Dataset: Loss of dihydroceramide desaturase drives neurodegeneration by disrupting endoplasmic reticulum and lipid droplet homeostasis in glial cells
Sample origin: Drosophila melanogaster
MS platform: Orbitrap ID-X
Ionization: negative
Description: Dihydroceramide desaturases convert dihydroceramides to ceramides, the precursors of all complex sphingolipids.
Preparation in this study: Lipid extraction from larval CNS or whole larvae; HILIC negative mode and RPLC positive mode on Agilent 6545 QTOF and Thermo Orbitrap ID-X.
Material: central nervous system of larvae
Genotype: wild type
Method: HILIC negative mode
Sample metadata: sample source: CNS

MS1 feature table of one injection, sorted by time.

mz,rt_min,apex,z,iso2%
85.029,12.07,3.8e3,-,-
295.405,12.07,3.8e3,-,-
376.906,12.07,3.6e3,-,-
106.041,12.07,3.6e3,-,-
180.961,12.07,3.5e3,-,-
98.967,12.07,3.1e3,-,-
242.945,12.07,2.6e3,-,-
613.297,12.07,2.4e3,-,-
68.089,12.07,2.4e3,-,-
180.926,12.07,2.3e3,-,-
262.908,12.07,2.2e3,-,-
83.724,12.07,2.1e3,-,-
67.030,12.07,2.1e3,-,-
136.077,12.07,2.0e3,-,-
142.012,12.07,1.9e3,-,-
100.002,12.07,1.8e3,-,-
168.020,12.07,1.8e3,-,-
74.962,12.07,1.8e3,-,-
178.934,12.10,1.3e4,-,-
173.495,12.10,1.2e4,-,-
188.934,12.10,8.6e3,-,-
76.970,12.10,6.0e3,-,-
102.056,12.10,4.2e3,-,-
468.857,12.10,4.1e3,-,-
171.958,12.10,3.1e3,-,-
162.982,12.10,3.1e3,-,-
166.950,12.10,2.4e3,-,-
246.898,12.10,2.3e3,-,-
84.009,12.10,2.3e3,-,-
182.005,12.10,1.9e3,-,-
378.886,12.10,1.8e3,-,-
522.808,12.13,1.6e4,-,-
355.873,12.13,1.4e4,-,-
375.870,12.13,1.4e4,-,-
408.856,12.13,1.2e4,-,-
236.931,12.13,1.1e4,-,-
562.799,12.13,8.3e3,-,-
628.772,12.13,8.0e3,-,-
204.909,12.13,5.1e3,-,-
280.921,12.13,4.8e3,-,-
116.035,12.13,4.8e3,-,-
244.901,12.13,4.4e3,-,-
74.991,12.13,4.1e3,-,-
840.702,12.13,4.1e3,-,-
302.891,12.13,4.0e3,-,-
118.957,12.13,3.2e3,-,-
309.894,12.13,2.9e3,-,-
269.901,12.13,2.8e3,-,-
446.823,12.13,2.8e3,-,-
144.020,12.13,2.7e3,-,-
302.903,12.13,2.6e3,-,-
418.840,12.13,2.4e3,-,-
158.047,12.13,2.1e3,-,-
158.944,12.13,2.0e3,-,-
135.056,12.13,1.8e3,-,-
116.959,12.16,1.9e4,-,-
456.836,12.16,1.7e4,-,-
284.898,12.16,1.3e4,-,-
288.896,12.16,8.5e3,-,-
246.904,12.16,8.1e3,-,-
162.947,12.16,7.2e3,-,-
500.826,12.16,7.0e3,-,-
472.809,12.16,4.8e3,-,-
95.980,12.16,4.5e3,-,-
146.980,12.16,4.4e3,-,-
363.860,12.16,4.2e3,-,-
96.009,12.16,3.2e3,-,-
516.799,12.16,3.0e3,-,-
266.914,12.16,3.0e3,-,-
380.851,12.16,2.7e3,-,-
272.901,12.16,2.2e3,-,-
326.851,12.19,1.5e4,-,-
366.844,12.19,1.2e4,-,-
432.817,12.19,8.3e3,-,-
140.939,12.19,4.1e3,-,-
102.056,12.19,3.9e3,-,-
100.040,12.19,3.7e3,-,-
143.035,12.19,3.6e3,-,-
340.859,12.19,3.4e3,-,-
194.907,12.19,2.9e3,-,-
383.856,12.19,2.7e3,-,-
244.932,12.19,2.5e3,-,-
328.849,12.19,2.4e3,-,-
100.965,12.19,2.4e3,-,-
118.918,12.19,2.3e3,-,-
115.051,12.19,2.3e3,-,-
180.952,12.19,2.1e3,-,-
206.929,12.19,1.9e3,-,-
578.771,12.19,1.8e3,-,-
260.880,12.22,1.8e4,-,-
80.965,12.22,5.1e3,-,-
118.051,12.22,4.6e3,-,-
120.056,12.22,3.5e3,-,-
166.936,12.22,3.5e3,-,-
424.829,12.22,2.5e3,-,-
222.885,12.22,2.5e3,-,-
107.050,12.22,2.5e3,-,-
262.878,12.22,2.3e3,-,-
180.932,12.22,2.2e3,-,-
72.970,12.25,2.3e4,-,-
